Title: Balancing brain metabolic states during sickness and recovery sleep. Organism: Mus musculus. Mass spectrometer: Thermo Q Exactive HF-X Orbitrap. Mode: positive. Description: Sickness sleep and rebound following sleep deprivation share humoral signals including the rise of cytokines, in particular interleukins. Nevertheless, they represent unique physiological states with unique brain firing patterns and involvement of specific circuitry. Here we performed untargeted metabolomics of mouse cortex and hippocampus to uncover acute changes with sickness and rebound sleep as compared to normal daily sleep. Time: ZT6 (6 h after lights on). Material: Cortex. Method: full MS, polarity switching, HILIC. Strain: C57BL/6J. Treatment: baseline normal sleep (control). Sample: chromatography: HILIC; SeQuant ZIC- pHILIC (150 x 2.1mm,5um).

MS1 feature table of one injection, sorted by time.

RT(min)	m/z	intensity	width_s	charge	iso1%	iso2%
5.79	140.0817	8.0e5	6	-	-	-
5.79	122.0712	7.7e5	5	-	-	-
5.79	97.0760	6.7e5	6	-	-	-
5.79	84.0556	5.8e5	5	-	-	-
5.79	128.0818	4.4e5	5	-	-	-
5.79	163.0977	4.2e5	9	-	-	-
5.79	125.0821	3.9e5	5	-	-	-
5.79	136.0869	3.6e5	8	-	-	-
5.79	167.0926	3.4e5	8	-	-	-
5.79	115.0865	3.1e5	7	-	-	-
5.81	86.0963	2.9e6	6	-	-	-
5.81	98.0712	2.2e6	6	-	-	-
5.81	92.1101	1.8e6	6	-	-	-
5.81	85.0283	1.5e6	10	-	-	-
5.81	148.0603	1.2e6	39	-	-	-
5.81	126.0661	6.5e5	8	-	-	-
5.81	137.0821	5.7e5	7	-	-	-
5.81	138.0661	3.7e5	6	-	-	-
5.81	152.0818	3.1e5	8	-	-	-
5.83	262.1646	3.7e6	18	-	-	-
5.83	242.1576	4.6e5	72	-	-	-
5.85	214.0906	3.7e6	31	-	-	-
5.85	212.0897	7.5e5	20	-	-	-
5.87	205.0816	4.1e5	29	-	-	-
5.89	162.0759	3.2e6	7	-	-	-
5.89	124.0967	2.0e6	114	-	-	-
5.89	263.1678	4.2e5	20	-	-	-
5.91	157.1222	4.0e5	329	-	-	-
5.91	119.0854	3.1e5	73	-	-	-
5.91	158.0811	3.0e5	136	-	-	-
5.93	322.1062	3.5e6	19	1	11	-
5.93	108.0807	3.2e5	259	-	-	-
5.94	85.0283	3.1e6	8	-	-	-
5.94	212.0890	7.2e5	14	-	-	-
5.94	370.2330	3.9e5	19	-	-	-
5.94	210.0793	3.4e5	42	-	-	-
5.96	204.1170	1.4e6	12	-	-	-
5.96	276.1954	6.2e5	201	-	-	-
5.98	204.1179	2.0e6	15	-	-	-
5.98	204.1146	8.1e5	11	-	-	-
6.00	133.1052	5.7e6	15	1	3	-
6.00	84.0443	1.2e6	8	-	-	-
6.00	144.1018	1.1e6	18	-	-	-
6.00	193.1334	5.2e5	131	-	-	-
6.00	343.1891	4.0e5	16	-	-	-
6.00	298.0964	3.2e5	11	-	-	-
6.02	85.0284	5.0e6	10	1	4	-
6.02	157.0607	3.3e6	29	1	7	-
6.02	205.1206	1.2e6	15	-	-	-
6.02	73.0647	4.6e5	232	-	-	-
6.02	218.1102	3.3e5	102	-	-	-
6.04	132.0890	4.6e5	18	-	-	-
6.04	201.0869	3.8e5	27	-	-	-
6.04	256.1651	3.7e5	74	-	-	-
6.04	173.1284	3.4e5	11	-	-	-
6.04	139.1232	3.1e5	9	-	-	-
6.06	204.1172	2.4e6	12	-	-	-
6.06	145.0495	1.5e6	16	-	-	-
6.06	204.1301	1.4e6	8	1	20	-
6.06	204.1386	7.6e5	5	-	-	-
6.06	118.0837	7.0e5	14	-	-	-
6.06	204.1123	4.8e5	15	-	-	-
6.06	118.0894	4.7e5	7	-	-	-
6.06	119.0832	3.5e5	17	-	-	-
6.06	118.0930	3.0e5	9	-	-	-
6.08	204.1453	1.2e6	20	1	16	-
6.08	118.0753	6.6e5	7	-	-	-
6.08	212.1182	4.9e5	17	-	-	-
6.09	204.0982	1.1e6	27	1	19	-
6.09	332.1462	5.0e5	16	-	-	-
6.09	339.1635	4.9e5	16	-	-	-
6.09	163.0751	3.1e5	6	-	-	-
6.11	204.1184	1.4e6	5	-	-	-
6.11	116.0705	1.2e6	17	-	-	-
6.11	199.1691	5.9e5	336	-	-	-
6.11	144.1382	3.8e5	17	-	-	-
6.13	269.0876	3.3e6	3	-	-	-
6.13	122.0811	2.3e6	84	-	-	-
6.13	146.9802	6.2e5	78	-	-	-
6.13	223.0340	4.0e5	34	-	-	-
6.15	201.0520	3.0e6	32	-	-	-
6.17	98.0712	3.3e6	7	-	-	-
6.17	112.0868	1.9e6	9	-	-	-
6.17	140.0817	1.0e6	5	-	-	-
6.17	110.0712	9.4e5	5	-	-	-
6.17	113.0709	7.3e5	5	-	-	-
6.17	122.0712	6.6e5	9	-	-	-
6.17	97.0760	6.3e5	9	-	-	-
6.17	84.0556	6.2e5	6	-	-	-
6.17	111.0552	6.1e5	32	-	-	-
6.17	138.0661	5.4e5	6	-	-	-
6.17	126.0661	5.2e5	9	-	-	-
6.17	136.0870	4.7e5	8	-	-	-
6.17	152.0818	4.1e5	8	-	-	-
6.17	204.1141	3.5e5	6	-	-	-
6.19	125.0709	4.3e6	24	-	-	-
6.19	86.0599	1.4e6	111	-	-	-
6.19	144.9820	1.3e6	81	-	-	-
6.19	130.0862	1.2e6	24	-	-	-
6.19	212.1035	4.1e5	9	-	-	-
6.19	95.0603	3.5e5	20	-	-	-
6.21	139.0501	2.8e6	29	1	5	-
6.21	210.1335	2.7e6	121	-	-	-
6.21	123.0552	7.2e5	10	-	-	-
6.21	212.0686	6.2e5	15	-	-	-
6.21	186.1123	4.1e5	15	-	-	-
6.23	212.0894	1.0e6	25	-	-	-
6.23	137.0580	7.8e5	7	-	-	-
6.26	291.0694	1.4e6	14	1	14	-
6.26	110.0347	4.0e5	11	-	-	-
6.26	141.0909	3.2e5	60	-	-	-
6.28	138.0427	1.8e6	11	-	-	-
6.28	400.1819	1.5e6	11	1	15	-
6.28	307.0433	6.3e5	15	-	-	-
6.28	270.0849	4.6e5	12	-	-	-
6.28	559.1497	4.3e5	10	-	-	-
6.30	132.1046	3.8e5	12	-	-	-
6.30	67.2707	3.7e5	11	-	-	-
6.30	67.2713	2.9e5	12	-	-	-
6.32	214.0906	6.0e6	44	-	-	-
6.32	135.1014	3.1e6	30	-	-	-
6.32	175.0711	2.9e6	12	1	6	-
6.32	372.1506	2.5e6	14	1	18	-
6.32	138.1155	2.4e6	12	-	-	-
6.32	537.1678	2.1e6	9	1	20	-
6.32	407.1990	1.8e6	11	1	11	-
6.32	212.0888	1.2e6	24	-	-	-
6.32	132.0989	6.0e5	6	-	-	-
6.32	91.1068	4.5e5	14	-	-	-
6.32	480.1748	3.8e5	14	-	-	-
6.32	69.0698	3.3e5	11	-	-	-
6.32	481.2316	3.1e5	14	-	-	-
6.34	119.0351	3.5e5	10	-	-	-
6.34	350.2062	3.5e5	33	-	-	-
6.34	241.1196	3.4e5	19	2	40	-
6.38	199.0631	6.9e5	11	-	-	-
6.40	133.0316	4.2e6	5	-	-	-
6.40	138.0547	3.6e6	5	-	-	-
6.40	98.0711	1.5e6	3	-	-	-
6.40	212.0901	1.0e6	9	-	-	-
6.40	112.0867	8.6e5	5	-	-	-
6.40	73.0759	6.2e5	5	-	-	-
6.40	137.0583	5.7e5	7	-	-	-
6.40	212.0715	5.0e5	25	-	-	-
6.40	110.0711	3.6e5	8	-	-	-
6.40	84.0555	3.4e5	7	-	-	-
6.40	102.0660	3.1e5	7	-	-	-
6.41	284.2941	1.8e6	5	1	19	-
6.41	83.0602	1.0e6	23	-	-	-
6.41	714.4673	4.6e5	14	-	-	-
6.41	140.0816	3.4e5	9	-	-	-
6.41	89.0708	3.0e5	9	-	-	-
6.43	133.0718	5.7e5	11	-	-	-
6.43	352.1232	4.1e5	29	-	-	-
6.43	424.1517	3.1e5	10	-	-	-
6.47	172.1160	8.4e5	173	-	-	-
6.47	150.0429	4.1e5	12	-	-	-
6.49	248.1488	4.5e6	15	1	11	-
6.49	155.0686	4.0e6	7	-	-	-
6.49	392.1477	1.4e6	7	1	15	-
6.49	102.0549	6.6e5	16	-	-	-
6.49	156.0558	6.6e5	15	-	-	-
6.49	173.0919	5.5e5	30	-	-	-
6.49	196.0801	4.7e5	104	-	-	-
6.49	356.1162	4.3e5	11	-	-	-
6.49	156.0676	4.2e5	15	-	-	-
6.49	150.0737	4.0e5	10	-	-	-
6.49	350.1026	3.2e5	9	-	-	-
6.51	151.0615	3.4e6	5	1	8	-
6.51	155.0749	1.4e6	15	1	9	54
6.51	87.0262	3.0e5	7	-	-	-
6.53	107.0653	8.9e5	14	-	-	-
6.53	250.0506	5.4e5	98	-	-	-
6.53	140.0441	5.2e5	15	-	-	-
6.53	194.1020	4.2e5	20	-	-	-
6.53	91.0396	3.6e5	14	-	-	-
6.53	100.0504	3.3e5	14	-	-	-
6.55	155.0687	4.3e6	8	-	-	-
6.55	109.0632	4.1e6	11	-	-	-
6.55	104.0527	2.3e6	15	-	-	-
6.55	222.1251	6.0e5	18	-	-	-
6.55	151.0576	4.6e5	14	-	-	-
6.55	367.1593	4.2e5	14	-	-	-
6.57	361.1453	3.2e5	11	-	-	-
6.58	224.1126	5.2e6	6	-	-	-
6.58	190.1072	4.2e6	41	1	8	-
6.60	213.1231	4.1e5	49	-	-	-
6.62	109.0634	3.0e6	6	-	-	-
6.62	83.0603	1.2e6	53	-	-	-
6.64	315.1579	7.6e5	65	-	-	-
6.64	155.0103	4.2e5	21	-	-	-
6.64	172.0966	4.2e5	199	-	-	-
6.68	190.1073	3.7e6	11	-	-	-
6.68	158.0447	5.5e5	16	-	-	-
6.68	232.1177	3.9e5	8	-	-	-
6.72	234.0768	1.8e6	94	1	10	-
6.72	261.1442	9.8e5	8	1	9	-
6.73	205.0971	3.0e6	5	-	-	-
6.73	135.1015	2.8e6	23	-	-	-
6.73	188.0705	2.7e6	3	-	-	-
6.73	491.2526	1.9e6	10	1	21	-
6.73	98.0712	9.5e5	5	-	-	-
6.73	112.0868	7.8e5	5	-	-	-
6.73	73.0760	7.7e5	5	-	-	-
6.73	140.0818	3.9e5	17	-	-	-
6.73	102.0661	3.5e5	5	-	-	-
6.73	84.0556	2.9e5	5	-	-	-
6.75	246.1301	3.6e6	9	2	19	-
6.75	212.0901	1.1e6	8	-	-	-
6.77	212.1181	3.8e5	10	-	-	-
6.79	125.0709	3.0e6	9	-	-	-
6.79	140.1433	9.7e5	21	1	11	-
6.79	245.1605	9.5e5	12	-	-	-
6.83	416.1843	3.2e5	11	-	-	-
6.85	190.1072	2.8e6	99	-	-	-
6.85	487.1775	1.3e6	8	1	22	-
6.85	146.0600	1.2e6	9	-	-	-
6.85	455.1799	9.4e5	11	1	20	-
6.85	126.0548	5.6e5	9	-	-	-
6.85	203.1026	4.3e5	12	-	-	-
6.87	144.0807	6.2e5	11	-	-	-
6.87	227.0788	4.3e5	9	-	-	-
6.87	113.0344	3.7e5	7	-	-	-
6.87	132.0807	3.4e5	11	-	-	-
6.89	204.0866	5.1e6	9	1	8	3
6.89	159.0916	5.5e5	10	-	-	-
6.89	215.0940	4.3e5	71	-	-	-
6.89	113.0474	3.3e5	10	-	-	-
6.89	348.0659	3.1e5	10	-	-	-
6.90	126.0549	7.4e5	12	-	-	-
6.90	84.0444	6.1e5	28	-	-	-
6.92	222.0970	1.5e6	18	1	8	-
6.92	212.0893	1.1e6	15	-	-	-
6.92	150.0266	5.4e5	124	-	-	-
6.92	282.0828	4.3e5	8	-	-	-
6.94	245.0766	3.8e6	10	1	10	-
6.94	212.0986	2.2e6	10	-	-	-
6.94	186.0760	2.0e6	17	1	10	-
6.94	209.0556	1.3e6	10	-	-	-
6.94	155.0450	7.2e5	9	-	-	-
6.94	124.0999	6.1e5	3	-	-	-
6.94	179.0451	4.3e5	9	-	-	-
6.96	125.0362	6.6e5	27	-	-	-
6.98	125.0709	3.0e6	10	-	-	-
6.98	204.0531	5.4e5	28	-	-	-
6.98	206.1027	4.2e5	21	-	-	-
7.00	148.0967	1.6e6	12	1	6	-
7.00	144.0655	6.6e5	25	-	-	-
7.00	344.9217	5.6e5	8	-	-	-
7.00	327.8952	4.7e5	8	-	-	-
7.00	342.9239	4.1e5	8	-	-	-
7.00	325.8974	3.4e5	9	-	-	-
7.02	183.0434	1.1e6	9	-	-	-
7.02	313.9827	8.6e5	25	-	-	-
7.02	208.0450	3.6e5	16	-	-	-
7.04	77.0911	2.1e6	3	-	-	-
7.04	717.0600	6.0e5	24	-	-	-
7.05	210.0609	1.5e6	15	1	8	-
7.05	711.0688	1.3e6	20	1	21	-
7.05	709.0718	5.6e5	21	-	-	-
7.05	235.0922	3.8e5	9	-	-	-
7.05	176.1281	3.1e5	15	-	-	-
7.07	319.1132	4.1e6	9	1	15	-
7.07	713.0659	1.4e6	23	1	18	86
7.07	162.0760	1.4e6	17	-	-	-
7.07	174.1600	4.8e5	14	-	-	-
7.07	719.0570	2.9e5	21	-	-	-
7.09	152.0566	1.5e6	10	-	-	-
7.09	254.0802	1.0e6	9	-	-	-
7.11	203.1389	9.0e5	11	1	12	-
7.11	133.0607	8.8e5	8	-	-	-
7.11	115.0501	4.1e5	7	-	-	-
7.11	235.1650	3.9e5	3	-	-	-
7.11	241.1787	3.6e5	6	-	-	-
7.13	119.0895	4.9e6	11	1	2	-
7.13	166.0723	2.7e6	6	-	-	-
7.13	123.0967	1.2e6	10	-	-	-
7.13	126.1039	3.2e5	14	-	-	-
7.15	284.2944	3.8e6	7	1	16	-
7.15	194.1022	3.6e6	8	1	8	-
7.15	84.0808	1.5e6	9	-	-	-
7.15	367.1430	8.4e5	8	1	17	-
7.15	760.5841	6.3e5	5	-	-	-
7.15	196.0636	3.2e5	12	-	-	-
7.15	203.1027	3.1e5	14	-	-	-
7.15	159.1128	3.0e5	9	-	-	-
7.17	315.1578	7.2e5	12	-	-	-
7.17	118.0972	4.8e5	8	-	-	-
7.17	341.1738	3.6e5	3	-	-	-
7.17	329.1736	3.5e5	9	-	-	-
7.17	118.0830	2.9e5	10	-	-	-
7.19	378.1324	3.2e5	11	-	-	-
7.19	119.0854	3.1e5	28	-	-	-
7.19	212.1059	3.1e5	18	-	-	-
7.20	112.0869	4.1e6	5	-	-	-
7.20	125.0709	3.5e6	65	-	-	-
7.20	160.0968	2.6e6	8	1	6	-
7.20	204.1231	2.6e6	5	-	-	-
7.20	137.0820	1.7e6	8	-	-	-
7.20	101.0710	1.6e6	5	-	-	-
7.20	126.0662	1.6e6	5	-	-	-
7.20	137.0458	1.3e6	5	-	-	-
7.20	151.0973	1.2e6	5	-	-	-
7.20	195.0877	1.1e6	96	-	-	-
7.20	156.0721	9.2e5	6	-	-	-
7.20	170.0924	8.2e5	5	-	-	-
7.20	99.0553	7.9e5	5	-	-	-
7.20	95.0604	6.4e5	5	-	-	-
7.20	113.0709	5.9e5	5	-	-	-
7.20	168.0688	5.7e5	77	-	-	-
7.20	153.0765	5.5e5	5	-	-	-
7.20	150.0584	4.9e5	6	-	-	-
7.20	70.0651	4.9e5	3	-	-	-
7.20	212.1130	4.8e5	6	-	-	-
7.20	139.1190	4.5e5	5	-	-	-
7.20	209.1036	4.4e5	6	-	-	-
7.20	202.1082	3.7e5	6	-	-	-
7.20	109.0760	3.6e5	6	-	-	-
7.20	111.0553	3.6e5	5	-	-	-
7.20	178.1081	3.4e5	7	-	-	-
7.20	180.0867	3.4e5	26	-	-	-
7.20	188.0923	3.2e5	9	-	-	-
7.20	130.0975	3.2e5	3	-	-	-
7.22	175.0577	6.3e5	9	-	-	-
7.22	335.1095	4.9e5	11	-	-	-
7.24	282.1460	1.1e6	10	1	12	-
7.24	212.0900	9.5e5	8	-	-	-
7.26	155.0103	6.1e5	7	-	-	-
7.28	75.0755	3.7e6	3	-	-	-
7.28	122.0720	4.3e5	8	-	-	-
7.28	446.1189	3.0e5	9	-	-	-
7.28	258.1082	2.9e5	12	-	-	-
7.32	116.0802	2.5e6	5	-	-	-
7.34	240.1088	1.4e6	12	-	-	-
7.35	327.1578	2.5e6	11	1	18	7
7.35	121.0873	2.0e6	10	-	-	-
7.35	237.1474	1.0e6	8	-	-	-
7.35	231.1336	9.5e5	8	-	-	-
7.35	157.0970	5.5e5	10	-	-	-
7.35	163.1108	3.4e5	11	-	-	-
7.35	194.0479	3.1e5	10	-	-	-
7.37	198.0888	1.7e6	15	1	11	-
7.37	333.1716	1.3e6	10	-	-	-
7.37	243.1612	3.7e5	7	-	-	-
7.37	354.2015	3.2e5	10	-	-	-
7.39	146.0810	3.7e6	5	-	-	-
7.39	116.0601	3.3e6	9	1	6	-
7.39	116.0677	2.7e6	9	-	-	-
7.39	116.0682	2.3e6	9	-	-	-
7.39	116.0814	1.8e6	7	1	11	26
7.39	141.9990	6.1e5	9	-	-	-
7.41	162.1122	4.2e6	5	-	-	-
7.41	116.0733	1.4e6	14	-	-	-
7.41	134.1174	1.1e6	16	-	-	-
7.41	117.0763	4.3e5	5	-	-	-
7.41	114.0549	3.2e5	37	-	-	-
7.43	231.1700	3.8e6	11	1	10	-
7.43	117.0676	9.6e5	8	-	-	-
7.45	116.0686	8.4e5	5	-	-	-
7.47	190.1436	1.2e6	11	1	12	-
7.47	213.0154	5.9e5	10	-	-	-
7.47	225.1311	3.8e5	65	-	-	-
7.47	230.0422	3.6e5	8	-	-	-
7.49	164.9946	3.6e5	10	-	-	-
7.51	192.0653	7.0e5	9	-	-	-
7.52	130.1589	1.2e6	100	-	-	-
7.52	204.0979	2.9e5	10	-	-	-
7.54	199.0364	1.8e6	8	-	-	-
7.54	313.9826	3.6e5	15	-	-	-
7.56	786.1632	4.7e5	9	1	29	-
7.56	212.1043	3.4e5	7	-	-	-
7.56	391.9598	3.3e5	21	-	-	-
7.58	184.0877	1.2e6	3	-	-	-
7.58	203.0524	1.1e6	11	-	-	-
7.60	182.0810	5.4e6	3	-	-	-
7.60	192.1082	3.8e6	3	-	-	-
7.60	189.1232	3.8e6	9	1	7	3
7.60	247.1649	3.7e6	10	1	10	-
7.60	161.0919	1.5e6	6	-	-	-
7.60	165.0541	8.0e5	6	-	-	-
7.60	315.1578	7.8e5	47	1	17	-
7.60	306.0803	7.2e5	10	-	-	-
7.60	198.0970	6.3e5	14	-	-	-
7.60	247.1285	6.0e5	12	-	-	-
7.60	322.0542	2.9e5	6	-	-	-
7.62	162.0950	2.5e6	5	-	-	-
7.62	145.0992	1.3e6	7	-	-	-
7.62	143.0814	1.1e6	10	-	-	-
7.62	212.0888	9.0e5	15	-	-	-
7.62	162.0764	6.9e5	8	-	-	-
7.62	190.0820	5.1e5	10	-	-	-
7.62	158.0923	4.4e5	8	-	-	-
7.62	153.0405	3.2e5	7	-	-	-
7.64	124.0869	4.4e6	6	-	-	-
7.64	180.0865	7.6e5	12	-	-	-
7.64	153.0536	3.2e5	9	-	-	-
7.64	418.1562	3.0e5	20	-	-	-
7.66	162.1064	7.3e5	17	-	-	-
7.66	85.0283	6.2e5	11	-	-	-
7.66	161.5136	4.4e5	8	-	-	-
